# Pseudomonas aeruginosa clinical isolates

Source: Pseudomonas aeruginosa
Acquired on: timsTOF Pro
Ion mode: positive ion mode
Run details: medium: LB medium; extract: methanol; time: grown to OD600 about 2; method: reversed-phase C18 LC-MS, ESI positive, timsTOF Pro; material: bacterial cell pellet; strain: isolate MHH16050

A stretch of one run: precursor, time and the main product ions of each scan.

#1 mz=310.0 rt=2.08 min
m/e: 65.7; 84.6; 85.6; 91.5; 92.5; 119.3; 121.3; 130.2; 131.2; 136.2; 137.2; 147.1; 147.1; 182.0
int: 132; 957; 111; 340; 167; 193; 125; 772; 352; 1000; 123; 208; 443; 144

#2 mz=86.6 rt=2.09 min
m/e: 52.8; 56.8; 57.8; 57.8; 58.8; 67.7; 67.7; 68.7; 69.7; 70.6; 70.7; 86.6; 86.7
int: 60; 283; 335; 88; 18; 50; 44; 76; 249; 18; 80; 1000; 34

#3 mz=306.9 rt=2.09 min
m/e: 56.8; 59.8; 76.6; 76.6; 84.6; 86.6; 130.2; 131.2; 132.1; 140.1; 162.0; 178.9; 184.9; 230.8
int: 120; 43; 151; 62; 1000; 40; 237; 125; 53; 48; 89; 51; 71; 76

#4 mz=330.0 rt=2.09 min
m/e: 70.7; 72.7; 84.6; 86.6; 99.4; 119.3; 132.3; 136.2; 137.2; 147.2; 169.1; 194.8; 229.9; 330.0
int: 137; 54; 78; 261; 70; 143; 436; 1000; 97; 38; 34; 34; 102; 51

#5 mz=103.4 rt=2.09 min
m/e: 50.8; 51.8; 53.8; 61.8; 62.7; 76.6; 77.6; 78.6; 95.5; 103.4
int: 59; 110; 105; 55; 78; 112; 1000; 57; 80; 574

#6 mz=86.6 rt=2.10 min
m/e: 45.9; 54.8; 56.8; 57.8; 58.8; 69.7; 70.7; 70.7; 71.7; 86.6; 86.6
int: 135; 156; 612; 242; 220; 339; 107; 153; 135; 92; 1000

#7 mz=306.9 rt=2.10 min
m/e: 56.8; 59.8; 76.6; 76.6; 84.6; 85.6; 130.2; 131.2; 142.1; 162.0; 176.9; 178.9; 184.9; 230.8
int: 86; 61; 165; 62; 1000; 79; 257; 107; 49; 108; 66; 50; 69; 55

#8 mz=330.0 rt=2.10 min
m/e: 70.7; 84.6; 86.6; 94.5; 99.4; 119.3; 129.3; 132.3; 136.2; 137.2; 150.1; 201.9; 229.9; 330.0
int: 117; 27; 344; 35; 101; 83; 61; 157; 1000; 39; 28; 31; 63; 56

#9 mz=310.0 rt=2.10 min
m/e: 84.6; 84.6; 85.6; 91.5; 116.3; 119.3; 121.3; 130.2; 131.2; 136.2; 137.2; 147.1; 181.0; 198.9
int: 196; 100; 166; 707; 84; 261; 116; 555; 90; 1000; 201; 581; 89; 84

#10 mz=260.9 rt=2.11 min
m/e: 69.7; 70.7; 84.6; 84.6; 86.6; 87.6; 101.5; 102.4; 130.2; 132.3; 132.3; 147.1; 148.1; 148.1
int: 14; 14; 82; 12; 1000; 27; 20; 16; 123; 235; 10; 171; 63; 12

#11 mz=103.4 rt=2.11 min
m/e: 51.8; 55.3; 61.7; 61.7; 62.7; 69.2; 74.7; 77.6; 95.5; 103.4; 103.5
int: 233; 137; 100; 215; 68; 132; 100; 1000; 193; 803; 83

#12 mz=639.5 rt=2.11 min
m/e: 84.6; 86.6; 121.3; 125.3; 216.7; 237.8; 243.8; 278.8; 362.2; 397.6; 426.9; 433.9; 507.9; 639.5
int: 104; 256; 121; 93; 101; 96; 104; 144; 141; 110; 124; 107; 397; 1000
